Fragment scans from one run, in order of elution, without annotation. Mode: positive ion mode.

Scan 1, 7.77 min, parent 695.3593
652.4954:100 686.5491:92 687.3392:32 637.2703:29 656.9719:22 659.2216:17 415.2900:15 456.2925:15 499.3892:15 677.1165:8

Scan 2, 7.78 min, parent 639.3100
583.2502:100 527.1872:31 582.2478:28 526.1844:17 639.3138:16 394.0909:9 395.0927:7 393.0872:5 471.1251:3 338.0286:3

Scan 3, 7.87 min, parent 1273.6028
581.2435:100 525.1780:34 637.3082:23 393.0883:12 337.0218:5 662.7170:3 1165.2112:3 1033.8568:3 596.8163:2 321.0600:2

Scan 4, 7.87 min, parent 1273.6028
637.2725:100 581.2004:37 525.1340:12 469.0949:2 638.1651:1

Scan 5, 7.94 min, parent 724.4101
638.5593:100 707.5225:79 637.3862:62 706.6428:54 635.2882:42 630.1710:39 690.5616:28 665.4931:28 689.4131:25 620.2411:25

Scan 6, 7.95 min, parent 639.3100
583.2502:100 527.1873:30 582.2480:23 526.1844:15 639.3132:13 394.0905:8 395.0922:7 393.0871:5 338.0284:3 337.0243:3

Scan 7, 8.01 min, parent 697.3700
637.3057:100 590.8435:20 638.3243:15 625.9041:15 659.3171:12 688.9933:10 591.4988:6 679.4180:5 639.4217:4 582.1575:3

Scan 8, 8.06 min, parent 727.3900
669.3333:100 727.3856:35 613.2698:32 369.1821:8 557.2101:2 460.1506:2 687.8347:2 527.4046:2 275.9681:2 493.9211:1

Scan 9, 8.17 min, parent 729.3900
670.3754:100 671.3456:27 669.4852:16

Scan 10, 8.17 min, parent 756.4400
669.3336:100 133.0864:59 311.2948:51 613.2700:49 177.1127:21 756.4449:13 369.1821:13 184.0730:10 557.2069:9 567.9688:8

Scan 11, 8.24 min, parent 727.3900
669.3332:100 727.3864:44 613.2708:37 369.1848:7 557.2049:5 538.4552:4 655.9913:4 360.7672:3 151.9180:3 214.7688:3

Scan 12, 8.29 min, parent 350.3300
171.1203:100 218.1576:12 143.0890:11 115.0939:9 133.1047:5 135.0839:3 144.1206:2 117.0732:2

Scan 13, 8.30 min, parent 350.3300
171.0945:100 218.1122:99 333.2658:49 332.3346:9 144.1440:6 143.1265:6 115.1553:3 219.1303:2 320.1474:2 117.0735:2

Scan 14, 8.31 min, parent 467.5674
167.0648:100 121.0670:23 120.0684:18 432.3188:10 448.7057:5 235.1190:4 168.0582:4 420.7364:3 236.0934:3 267.1213:2

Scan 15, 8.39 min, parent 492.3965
475.3011:100 474.4945:35 419.3509:22 392.8521:17 447.2052:17 433.0686:12 473.3851:12 434.1968:11 457.2286:11 483.5244:10

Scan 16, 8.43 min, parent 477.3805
419.3028:100 477.3849:33 459.3381:16 387.3625:14 418.6990:11 460.3748:10 417.2670:8 344.3916:5 415.2466:3 370.7118:3

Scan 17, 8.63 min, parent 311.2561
293.1676:100 279.3097:27 275.1918:24 251.1606:18 283.0483:16 237.0891:12 253.2118:11 265.1742:11 219.2169:11 223.1811:11

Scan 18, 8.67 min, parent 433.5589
133.0710:100 114.0766:4 414.9342:4 377.0341:3 321.1570:3 90.1272:2 91.0740:2 134.0807:2 416.3918:1

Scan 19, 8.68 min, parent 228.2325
228.2298:100 211.1637:14 210.1932:14 193.1986:10 170.1080:8 169.0923:5 175.1855:3 85.0936:2 195.8722:2 116.1160:2

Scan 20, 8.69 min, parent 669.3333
369.1837:100 613.2707:94 557.2076:57 669.3338:42 313.1209:31 181.0266:18 283.1102:12 245.0945:8 501.1458:4 339.1728:3

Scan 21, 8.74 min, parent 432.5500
133.0522:100 415.2873:34 320.1882:15 306.2533:9 377.1996:7 319.1039:6 114.0445:6 301.2567:5 397.2432:5 305.2885:5

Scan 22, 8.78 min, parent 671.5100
283.2639:100 284.2670:94 615.2764:28 133.0862:13 370.1867:10 614.2738:9 559.2142:8 371.1894:8 369.1836:6 558.2113:4

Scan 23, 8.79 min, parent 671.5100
654.5515:100 653.7704:45 283.3134:29 615.3417:26 284.2821:21 614.3523:11 653.0496:6 416.3894:1 613.4158:1 415.3331:1

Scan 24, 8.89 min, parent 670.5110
653.4918:100 283.2881:36 614.3170:27 613.3120:4 415.2672:3 654.1362:2 558.2480:1 370.1788:1

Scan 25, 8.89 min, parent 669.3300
613.2708:100 369.1838:68 669.3340:66 557.2076:39 313.1210:16 181.0265:7 283.1103:6 245.0945:4 339.1726:2 383.2007:2

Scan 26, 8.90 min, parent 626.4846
609.5117:100 283.3395:53 608.8995:13 415.3386:3 610.1874:2 327.2717:1

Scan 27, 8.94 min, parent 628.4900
284.2673:100 283.2640:86 285.2702:65 133.0864:12 134.0899:4 177.1120:3 178.1152:2 328.2963:1

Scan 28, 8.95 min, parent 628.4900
611.5171:100 610.5835:14 284.2954:13 283.3246:12 285.2776:9 612.1983:1

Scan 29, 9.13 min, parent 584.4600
284.2670:100 283.2636:89 285.2702:87 133.0864:11 525.3136:4 317.7602:3 91.0887:3 117.8868:2 230.1944:2 104.9530:2

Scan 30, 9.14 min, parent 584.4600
566.4181:100 567.3110:37 284.2771:13 283.2996:10 565.5005:6 285.2570:3

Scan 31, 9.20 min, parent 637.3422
353.1886:100 637.3445:99 581.2867:90 525.2252:23 165.0315:15 581.2202:13 297.1258:12 241.0632:7 525.1591:7 393.0877:5

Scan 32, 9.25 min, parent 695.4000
637.3436:100 695.3966:51 581.2794:16 133.0861:7 353.1906:4 177.1130:4 306.6704:2 364.8932:2 649.5096:2 120.1171:1

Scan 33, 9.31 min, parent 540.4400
284.2672:100 285.2701:91 283.2639:76 133.0861:8 134.0891:2 177.1133:2 285.1883:1 283.1804:1

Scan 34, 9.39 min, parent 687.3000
631.2362:100 687.2987:46 575.1736:40 387.1496:33 331.0866:6 198.9925:5 519.1101:5 133.0864:1

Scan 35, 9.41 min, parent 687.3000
631.1963:100 575.1196:5 669.3282:3 387.0666:3 670.4870:1 632.1183:1 557.2601:1 627.2665:1 629.1776:1

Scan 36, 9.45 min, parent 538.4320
521.4347:100 520.4648:27 184.0678:24 283.2830:17

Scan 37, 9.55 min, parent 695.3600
184.0677:100 635.3626:83 637.5229:78 659.2245:54 677.6179:48 519.1751:40 607.6185:39 518.2920:35 651.2245:34 365.1417:30

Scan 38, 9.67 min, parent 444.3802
342.2588:100 427.1830:19 426.0937:4 409.2419:3 386.0564:2 384.1320:2 385.1342:2 359.1404:2 383.3888:2 325.3631:2

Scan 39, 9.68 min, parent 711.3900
369.1834:100 447.1706:33 370.1867:11 653.3376:9 621.3117:6 597.2758:3 448.1741:3 133.0862:3 654.3422:2 181.0263:2

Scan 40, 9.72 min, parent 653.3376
369.1836:100 447.1709:32 181.0265:23 653.3437:12 597.2191:8 597.2697:7 621.3119:7 541.1600:5 267.1513:3 147.1172:3

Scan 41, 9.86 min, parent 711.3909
369.1835:100 447.1696:31 621.3140:8 653.3306:6 275.0557:2 582.2712:2 482.3145:2 406.2012:2 316.8527:2 445.4489:2

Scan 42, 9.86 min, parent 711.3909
653.2460:100 369.1316:14 693.5035:3 694.5276:3 447.1878:2 651.5488:2 597.3326:2 323.3650:1

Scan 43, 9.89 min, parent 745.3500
687.2997:100 631.2361:60 133.0863:40 745.3475:25 177.1121:12 387.1485:10 575.1678:7 514.9370:6 696.0223:6 409.4949:5

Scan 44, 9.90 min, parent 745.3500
687.3421:100 728.6571:18 727.5364:16 685.4611:2 479.5693:1 561.3333:1 713.5861:1 709.4690:1 560.4145:1 706.9604:1

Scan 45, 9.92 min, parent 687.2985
631.2372:100 575.1746:78 387.1502:67 331.0871:24 687.3004:23 198.9929:19 519.1118:15 239.0475:2 632.2480:2 147.1174:2

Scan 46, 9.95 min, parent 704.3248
133.0862:100 184.0737:76 177.1121:20 102.0677:17 592.2390:17 104.1066:11 502.2990:10 426.9596:7 117.0904:7 185.0768:7

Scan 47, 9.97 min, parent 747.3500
689.3675:100 688.3764:57 687.3691:14 729.6716:12 620.4214:9 739.1794:7 662.1096:7 547.2901:5 730.5721:4 657.4434:3

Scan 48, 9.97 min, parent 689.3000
633.2349:100 577.1716:88 389.1470:69 632.2401:31 333.0840:28 576.1773:26 200.9895:23 388.1533:20 689.2989:19 521.1093:18

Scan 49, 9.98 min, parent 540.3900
184.0736:100 104.1070:38 185.0771:36 540.3944:25 186.0781:24 105.1103:12 522.3844:10 357.3270:2 106.1103:1 259.1119:1

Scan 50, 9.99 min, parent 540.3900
522.4030:100 521.4269:51 184.0409:26 185.0469:9 186.0511:5 520.4166:4 523.4932:3 327.1714:1

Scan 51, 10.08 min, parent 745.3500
687.2537:100 727.5355:50 728.5288:20 685.4002:20 726.7177:13 683.0417:7 657.4083:7 615.3079:6 701.1017:6 660.3849:6

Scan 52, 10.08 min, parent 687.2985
631.2363:100 575.1736:95 387.1496:75 331.0865:32 198.9926:29 687.2989:20 519.1104:18 186.2324:4 239.0471:3 147.1170:3

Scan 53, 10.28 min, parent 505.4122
447.3615:100 487.2509:26 488.2348:15 496.9020:9 445.4164:9 469.4308:8 470.4561:6 431.3714:4 417.4530:3 266.8864:3

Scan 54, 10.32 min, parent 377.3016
261.0440:100 279.0547:78 235.0648:32 109.1011:20 149.0227:17 253.0736:13 357.1902:12 109.0638:11 103.9434:11 175.9127:11

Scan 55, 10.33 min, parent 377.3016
359.2731:100 132.0726:35 92.0237:28 317.1469:19 195.1739:19 360.2437:17 261.1490:12 135.0509:11 341.3245:11 247.1793:11

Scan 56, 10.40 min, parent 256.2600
239.0735:100 238.1212:73 196.1824:26 214.1792:24 196.9821:20 220.0997:18 213.2237:10 215.1616:9 137.1309:8 211.2446:8

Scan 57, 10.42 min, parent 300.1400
283.1732:100 282.2588:67 255.2153:26 241.1204:9 240.2390:8 264.2189:8 212.1107:8 242.0832:7 254.2802:7 226.1409:6

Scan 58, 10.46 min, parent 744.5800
312.2986:100 311.2952:91 313.3014:41 133.0862:18 177.1124:4 134.0898:4 184.0735:4 355.3188:2 272.3127:2 464.9040:2

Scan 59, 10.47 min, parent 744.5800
727.5370:100 726.5538:96 312.2720:35 311.2648:34 313.2611:12 725.2859:3 444.3443:2 443.2375:1 682.5604:1 683.4646:1

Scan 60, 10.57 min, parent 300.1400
300.1368:100 283.1277:31 282.1568:16 255.2934:6 241.0775:2 258.1350:2 254.2888:2 222.1588:2 240.0506:2 242.0256:1

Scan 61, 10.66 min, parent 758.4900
505.2528:100 741.4363:52 625.5974:38 740.4537:33 374.3486:28 673.1413:25 626.5820:20 281.0757:18 700.3795:17 503.1845:15

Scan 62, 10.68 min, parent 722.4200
532.3094:100 533.2794:21 705.5242:12 213.1404:3 704.6260:2

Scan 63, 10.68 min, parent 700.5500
312.2986:100 311.2952:81 313.3016:58 133.0863:15 134.0896:4 177.1121:4 178.1154:1 683.3107:1

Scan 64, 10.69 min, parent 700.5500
683.4990:100 312.2496:17 682.4434:15 311.2483:14 313.2777:9 445.4040:2 645.3398:1 444.4132:1

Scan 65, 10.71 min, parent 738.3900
548.2170:100 590.9506:55 721.4979:33 720.6896:31 678.1896:28 549.2667:28 653.1884:19 493.3035:15 703.2696:15 606.2055:14

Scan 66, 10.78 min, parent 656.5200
312.2986:100 311.2953:84 313.3016:78 133.0862:11 134.0895:4 600.2587:3 177.1125:3 544.1959:1 135.0901:1 178.1169:1

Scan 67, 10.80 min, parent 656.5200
639.4457:100 638.5123:26 312.3096:17 311.3366:13 313.2970:11 640.1647:2

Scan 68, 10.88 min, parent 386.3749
95.0854:100 93.0690:82 322.2406:73 279.1292:71 252.1514:70 158.9291:60

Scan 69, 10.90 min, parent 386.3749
369.2285:100 368.2097:43 351.2228:20 331.2146:13 344.9051:11 255.2122:9 341.2036:9 299.1146:7 323.1694:7 198.1277:7

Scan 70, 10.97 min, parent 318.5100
95.1153:100 170.2216:8 236.2739:6 197.2389:5 106.1066:4 301.2929:4 230.0009:3

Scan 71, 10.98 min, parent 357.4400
357.4396:100 356.4336:13 357.1479:7 356.3521:1 357.3503:1

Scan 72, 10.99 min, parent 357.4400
339.2172:100 340.1888:44 282.0464:40 322.1560:26 283.1248:24 321.3168:23 227.2022:17 269.2460:14 296.9280:12 113.0369:12

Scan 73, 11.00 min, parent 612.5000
312.2988:100 313.3015:88 311.2955:75 133.0863:8 134.0897:3 177.1125:2

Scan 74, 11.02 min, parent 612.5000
595.4846:100 312.3667:11 594.6727:10 313.3477:9 311.3770:8

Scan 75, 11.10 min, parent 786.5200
769.6988:100 704.7532:93 728.5514:73 701.1812:71 768.6494:66 701.9921:60 533.3596:59 726.3765:58 468.2858:41 445.0737:31

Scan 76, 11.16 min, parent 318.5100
301.3270:100 207.1871:84 79.1025:51 169.1844:47 299.8272:41 108.1205:38 166.0634:37 77.0370:34 283.2580:29 287.6970:25

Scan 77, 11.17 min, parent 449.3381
449.3346:100 431.3976:59 389.2053:40 391.0079:25 432.3035:18 393.2281:13 360.8634:9 403.4297:9 405.4622:9 291.0822:8

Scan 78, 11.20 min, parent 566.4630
549.4357:100 311.3364:23 548.7784:11 550.1269:2

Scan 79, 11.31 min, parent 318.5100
301.2643:100 157.2020:87 143.1720:78 99.1259:76 159.1744:65 255.3068:65 315.7096:62 300.2382:61 153.1807:49 95.9170:45

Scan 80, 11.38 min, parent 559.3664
503.2142:100 447.2142:7 447.1587:6 253.1404:4 160.8096:4 107.9134:4 296.2820:4 462.9695:4 204.9038:3 334.2590:3

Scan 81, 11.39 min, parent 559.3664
503.2369:100 541.3867:34 499.1516:12 542.4384:12 501.3395:9 488.1753:8 473.9261:7 527.3473:4 429.1305:4 313.2491:4

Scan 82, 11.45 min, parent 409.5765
109.0958:100 391.3770:18 108.1159:7 378.3145:5 110.0267:2 392.1529:2 297.1184:2 351.2399:1 350.4099:1 365.1863:1

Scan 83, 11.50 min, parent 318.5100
301.3133:100 143.1499:52 300.3151:42 157.0983:38 273.2903:31 168.8874:26 248.3117:26 115.0611:17 82.1140:17 273.9813:16

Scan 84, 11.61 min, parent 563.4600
545.3887:100 479.2035:80 503.3121:75 505.2436:68 381.2873:54 489.3575:39 546.4496:29 477.8497:27 528.2853:26 487.3089:22

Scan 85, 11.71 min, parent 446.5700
147.0617:100 128.1643:12 104.0543:10 146.1061:3

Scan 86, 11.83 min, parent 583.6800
525.4337:100 523.1786:89 565.3199:65 566.3809:56 524.4812:47 219.2007:40 453.3322:35 499.0550:20 411.2213:19 517.5716:18

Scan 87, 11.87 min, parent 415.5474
115.0611:100 116.1372:1

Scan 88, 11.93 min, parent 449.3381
431.4171:100 391.1341:49 389.0773:49 141.0198:27 290.2473:24 432.2492:22 291.2000:22 430.7671:20 142.1474:19 361.3254:18

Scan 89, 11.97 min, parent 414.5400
115.0581:100 114.0494:5 302.1554:4 301.1955:3 146.1316:2 397.2438:2 396.3049:1 357.0448:1 147.0559:1

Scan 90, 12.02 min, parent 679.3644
662.5292:100 658.8171:47 563.3602:44 546.7305:44 613.1489:43 594.2283:37 661.3724:32 607.7126:30 549.3560:26 501.8622:23

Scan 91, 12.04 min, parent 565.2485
509.2118:100 335.1810:18 271.2310:11 453.1375:7 279.1291:6 215.1732:4 241.2297:4 509.8580:3 243.2060:1 311.3606:1

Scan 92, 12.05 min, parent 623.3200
623.3177:100 434.1586:15 435.1607:12 433.1549:7 147.1173:2 378.0958:2 244.9980:2 148.1206:1 377.0939:1 379.0963:1

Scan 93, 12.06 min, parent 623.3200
623.3270:100 567.2687:38 566.3425:12 511.2180:11 434.1781:10 510.2565:6 435.1820:5 433.1505:5 336.2383:3 272.2476:3

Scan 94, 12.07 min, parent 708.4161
621.4557:100 622.3757:68 691.5599:35 623.4064:33 648.1624:29 487.7809:28 690.2401:24 650.4678:20 531.5710:20 672.6650:18

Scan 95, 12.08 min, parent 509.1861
453.0833:100 509.1844:22 223.0415:14 279.1212:9 397.0862:5 453.8075:3 241.0580:2 297.1195:2 460.0331:1 402.4836:1

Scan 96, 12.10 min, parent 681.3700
622.3078:100 621.3974:34 681.3624:12 673.1333:10 663.1846:8 618.2010:5 654.4653:4 623.0659:4 639.5400:3 583.1374:2

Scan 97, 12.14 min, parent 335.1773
279.1136:100 271.1607:44 243.1027:41 222.9965:23 215.0787:12 281.1031:8 277.1346:6 213.2052:5 205.0649:4 305.2328:4

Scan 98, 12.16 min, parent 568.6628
510.6116:100 512.1950:27 511.3088:9 509.5119:8 551.3962:7 367.3226:5 368.1971:4 559.9313:4 550.4945:3 369.2850:3

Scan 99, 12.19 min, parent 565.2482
509.2042:100 335.1345:16 271.1718:11 453.1659:6 279.0532:6 241.1795:5 215.2215:4 508.5769:4 159.1179:2 243.1933:1

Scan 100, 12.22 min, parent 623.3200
623.3174:100 435.1603:12 434.1581:11 511.1930:3 433.1548:3 147.1174:2 567.2538:2 378.0956:1 510.1890:1 272.2091:1

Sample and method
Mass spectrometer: LTQ Velos ETD
This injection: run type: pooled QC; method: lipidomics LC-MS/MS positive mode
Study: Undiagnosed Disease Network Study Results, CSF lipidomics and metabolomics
